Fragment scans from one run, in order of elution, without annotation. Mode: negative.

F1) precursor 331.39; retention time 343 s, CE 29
Mz: 313.22 abundance: 100; Mz: 331.28 abundance: 27; Mz: 314.23 abundance: 25

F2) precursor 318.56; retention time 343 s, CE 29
Mz: 298.56 abundance: 100; Mz: 318.47 abundance: 61; Mz: 285.16 abundance: 38; Mz: 299.52 abundance: 28; Mz: 297.48 abundance: 20;
Mz: 303.25 abundance: 13; Mz: 286.26 abundance: 7; Mz: 287.27 abundance: 4; Mz: 247.18 abundance: 4; Mz: 304.34 abundance: 3;
Mz: 289.35 abundance: 3; Mz: 301.29 abundance: 3; Mz: 273.16 abundance: 2; Mz: 168.93 abundance: 2

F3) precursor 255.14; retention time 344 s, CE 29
Mz: 255.21 abundance: 100; Mz: 237.23 abundance: 25; Mz: 236.46 abundance: 4; Mz: 211.13 abundance: 2; Mz: 239.01 abundance: 2;
Mz: 238.02 abundance: 2; Mz: 193.03 abundance: 2; Mz: 209.08 abundance: 2; Mz: 225.30 abundance: 2; Mz: 235.11 abundance: 1;
Mz: 210.16 abundance: 1; Mz: 222.25 abundance: 1; Mz: 223.25 abundance: 1; Mz: 208.21 abundance: 1

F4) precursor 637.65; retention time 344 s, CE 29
Mz: 318.46 abundance: 100; Mz: 317.49 abundance: 75; Mz: 505.36 abundance: 61; Mz: 506.51 abundance: 20; Mz: 394.49 abundance: 5;
Mz: 339.40 abundance: 4; Mz: 382.37 abundance: 4; Mz: 316.36 abundance: 3; Mz: 267.30 abundance: 3; Mz: 319.53 abundance: 2;
Mz: 602.71 abundance: 2; Mz: 606.30 abundance: 2; Mz: 620.64 abundance: 1; Mz: 338.56 abundance: 1

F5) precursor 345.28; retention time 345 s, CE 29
Mz: 313.36 abundance: 100; Mz: 331.25 abundance: 29; Mz: 314.43 abundance: 20; Mz: 332.17 abundance: 8; Mz: 327.35 abundance: 1

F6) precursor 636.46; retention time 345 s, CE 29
Mz: 505.33 abundance: 100; Mz: 317.55 abundance: 73; Mz: 318.57 abundance: 40; Mz: 316.45 abundance: 37; Mz: 618.61 abundance: 2;
Mz: 255.34 abundance: 2; Mz: 503.53 abundance: 2; Mz: 339.46 abundance: 1; Mz: 398.40 abundance: 1; Mz: 397.41 abundance: 1;
Mz: 319.65 abundance: 1

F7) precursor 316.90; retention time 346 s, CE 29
Mz: 297.49 abundance: 100; Mz: 298.37 abundance: 24; Mz: 284.69 abundance: 12; Mz: 285.30 abundance: 9; Mz: 296.34 abundance: 6;
Mz: 303.04 abundance: 6; Mz: 224.94 abundance: 6; Mz: 243.23 abundance: 2; Mz: 139.13 abundance: 2; Mz: 271.18 abundance: 1

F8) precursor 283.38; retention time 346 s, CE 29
Mz: 265.22 abundance: 100; Mz: 283.33 abundance: 100; Mz: 266.21 abundance: 20; Mz: 238.97 abundance: 3; Mz: 268.16 abundance: 1;
Mz: 223.56 abundance: 1

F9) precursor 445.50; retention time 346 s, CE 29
Mz: 313.31 abundance: 100; Mz: 415.37 abundance: 40; Mz: 314.21 abundance: 22; Mz: 331.31 abundance: 20; Mz: 427.40 abundance: 15;
Mz: 416.41 abundance: 13; Mz: 190.97 abundance: 13; Mz: 295.36 abundance: 5; Mz: 428.49 abundance: 5; Mz: 332.38 abundance: 5;
Mz: 192.03 abundance: 2; Mz: 296.42 abundance: 1

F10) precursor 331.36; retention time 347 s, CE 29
Mz: 313.22 abundance: 100; Mz: 331.28 abundance: 26; Mz: 314.24 abundance: 24

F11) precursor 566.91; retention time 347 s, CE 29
Mz: 283.22 abundance: 100; Mz: 477.50 abundance: 79; Mz: 549.47 abundance: 56; Mz: 535.63 abundance: 39; Mz: 308.20 abundance: 17;
Mz: 313.38 abundance: 17; Mz: 475.36 abundance: 15; Mz: 433.44 abundance: 13; Mz: 547.59 abundance: 10; Mz: 284.39 abundance: 10;
Mz: 309.47 abundance: 10; Mz: 533.58 abundance: 9; Mz: 300.25 abundance: 8; Mz: 327.50 abundance: 8

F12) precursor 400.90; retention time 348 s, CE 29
Mz: 384.31 abundance: 100; Mz: 383.43 abundance: 100; Mz: 327.30 abundance: 99; Mz: 283.09 abundance: 98; Mz: 369.30 abundance: 84;
Mz: 280.11 abundance: 71; Mz: 368.24 abundance: 69; Mz: 357.34 abundance: 51; Mz: 311.34 abundance: 47; Mz: 382.47 abundance: 43;
Mz: 300.48 abundance: 42; Mz: 333.38 abundance: 35; Mz: 281.11 abundance: 34; Mz: 195.13 abundance: 34

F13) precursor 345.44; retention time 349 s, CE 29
Mz: 313.37 abundance: 100; Mz: 331.24 abundance: 28; Mz: 314.33 abundance: 20; Mz: 332.19 abundance: 7; Mz: 327.19 abundance: 1

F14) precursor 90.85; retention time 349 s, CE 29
Mz: 90.91 abundance: 100; Mz: 88.87 abundance: 2; Mz: 71.02 abundance: 2; Mz: 59.01 abundance: 1

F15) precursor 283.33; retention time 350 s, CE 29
Mz: 283.22 abundance: 100; Mz: 265.18 abundance: 89; Mz: 266.35 abundance: 23; Mz: 240.98 abundance: 1; Mz: 262.16 abundance: 1;
Mz: 253.00 abundance: 1; Mz: 254.25 abundance: 1

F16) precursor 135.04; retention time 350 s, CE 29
Mz: 90.86 abundance: 100; Mz: 134.86 abundance: 5

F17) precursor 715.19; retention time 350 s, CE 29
Mz: 283.23 abundance: 100; Mz: 683.77 abundance: 5; Mz: 640.81 abundance: 3; Mz: 684.69 abundance: 3; Mz: 281.27 abundance: 2;
Mz: 625.58 abundance: 1; Mz: 477.35 abundance: 1; Mz: 356.41 abundance: 1

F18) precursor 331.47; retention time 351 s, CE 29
Mz: 313.24 abundance: 100; Mz: 331.25 abundance: 26; Mz: 314.28 abundance: 24

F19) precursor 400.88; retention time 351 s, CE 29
Mz: 383.32 abundance: 100; Mz: 311.28 abundance: 54; Mz: 399.35 abundance: 51; Mz: 369.60 abundance: 51; Mz: 282.91 abundance: 34;
Mz: 385.21 abundance: 30; Mz: 372.49 abundance: 24; Mz: 353.39 abundance: 23; Mz: 338.38 abundance: 20; Mz: 341.69 abundance: 19;
Mz: 273.29 abundance: 19; Mz: 280.11 abundance: 18; Mz: 136.82 abundance: 17; Mz: 283.52 abundance: 17

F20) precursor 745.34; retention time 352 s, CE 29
Mz: 277.16 abundance: 100; Mz: 249.19 abundance: 43; Mz: 279.17 abundance: 21; Mz: 255.17 abundance: 12; Mz: 513.20 abundance: 9;
Mz: 280.16 abundance: 7; Mz: 743.78 abundance: 5; Mz: 485.07 abundance: 5; Mz: 415.39 abundance: 4; Mz: 283.32 abundance: 3;
Mz: 507.18 abundance: 3; Mz: 284.32 abundance: 3; Mz: 489.40 abundance: 3; Mz: 281.31 abundance: 2

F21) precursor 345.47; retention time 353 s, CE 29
Mz: 313.34 abundance: 100; Mz: 331.27 abundance: 28; Mz: 314.30 abundance: 23; Mz: 332.21 abundance: 8; Mz: 327.32 abundance: 1

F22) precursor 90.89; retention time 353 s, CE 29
Mz: 90.77 abundance: 100; Mz: 88.87 abundance: 2; Mz: 70.84 abundance: 1; Mz: 58.90 abundance: 1

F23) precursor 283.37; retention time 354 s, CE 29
Mz: 283.19 abundance: 100; Mz: 265.38 abundance: 74; Mz: 266.26 abundance: 14; Mz: 264.67 abundance: 9; Mz: 239.11 abundance: 4;
Mz: 250.24 abundance: 3; Mz: 221.01 abundance: 2; Mz: 183.48 abundance: 2; Mz: 223.35 abundance: 2; Mz: 200.12 abundance: 1;
Mz: 198.78 abundance: 1; Mz: 235.15 abundance: 1; Mz: 148.84 abundance: 1

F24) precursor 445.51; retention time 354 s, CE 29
Mz: 313.32 abundance: 100; Mz: 415.42 abundance: 39; Mz: 314.26 abundance: 22; Mz: 331.40 abundance: 19; Mz: 427.42 abundance: 14;
Mz: 416.37 abundance: 13; Mz: 191.01 abundance: 11; Mz: 295.36 abundance: 5; Mz: 332.44 abundance: 5; Mz: 428.44 abundance: 5;
Mz: 192.06 abundance: 2; Mz: 296.44 abundance: 1

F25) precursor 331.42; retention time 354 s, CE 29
Mz: 313.29 abundance: 100; Mz: 331.32 abundance: 26; Mz: 314.34 abundance: 22

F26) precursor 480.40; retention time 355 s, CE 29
Mz: 409.44 abundance: 100; Mz: 424.45 abundance: 68; Mz: 425.40 abundance: 14; Mz: 423.56 abundance: 9; Mz: 410.53 abundance: 8;
Mz: 408.36 abundance: 8; Mz: 437.42 abundance: 4; Mz: 421.41 abundance: 3; Mz: 422.59 abundance: 1

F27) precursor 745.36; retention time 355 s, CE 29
Mz: 277.17 abundance: 100; Mz: 249.20 abundance: 46; Mz: 513.19 abundance: 10; Mz: 743.67 abundance: 9; Mz: 279.17 abundance: 9;
Mz: 280.27 abundance: 6; Mz: 485.14 abundance: 6; Mz: 281.26 abundance: 3; Mz: 284.45 abundance: 3; Mz: 655.68 abundance: 2;
Mz: 507.22 abundance: 2; Mz: 283.34 abundance: 2; Mz: 481.44 abundance: 2; Mz: 255.21 abundance: 2

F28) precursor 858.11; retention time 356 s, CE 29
Mz: 782.53 abundance: 100; Mz: 723.55 abundance: 75; Mz: 696.51 abundance: 34; Mz: 697.45 abundance: 34; Mz: 794.72 abundance: 15;
Mz: 796.65 abundance: 10; Mz: 781.07 abundance: 9; Mz: 780.12 abundance: 7; Mz: 795.62 abundance: 7; Mz: 793.44 abundance: 5;
Mz: 724.54 abundance: 5; Mz: 281.33 abundance: 5; Mz: 821.47 abundance: 4; Mz: 452.54 abundance: 4

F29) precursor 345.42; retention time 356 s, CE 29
Mz: 313.29 abundance: 100; Mz: 331.25 abundance: 29; Mz: 314.40 abundance: 22; Mz: 332.26 abundance: 8; Mz: 327.42 abundance: 1

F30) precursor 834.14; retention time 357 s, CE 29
Mz: 700.74 abundance: 100; Mz: 742.70 abundance: 90; Mz: 701.74 abundance: 50; Mz: 743.71 abundance: 41; Mz: 741.94 abundance: 34;
Mz: 699.76 abundance: 28; Mz: 702.77 abundance: 15; Mz: 744.68 abundance: 14; Mz: 671.71 abundance: 9; Mz: 770.51 abundance: 3;
Mz: 712.70 abundance: 3; Mz: 816.75 abundance: 3; Mz: 711.65 abundance: 2; Mz: 670.67 abundance: 2

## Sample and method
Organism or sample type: Nicotiana tabacum
Preparation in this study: Lyophilized leaf (6 mg) extracted in methanol with recovery standards on a MicroLab STAR system; split for LC and GC. LC-MS on Thermo LTQ in positive and negative ion modes.
Run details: strain: White Burley; material: leaf; method: LC-MS negative ion mode, Thermo LTQ
Dataset: M-CMV infected Nicotiana tabacum
Accession: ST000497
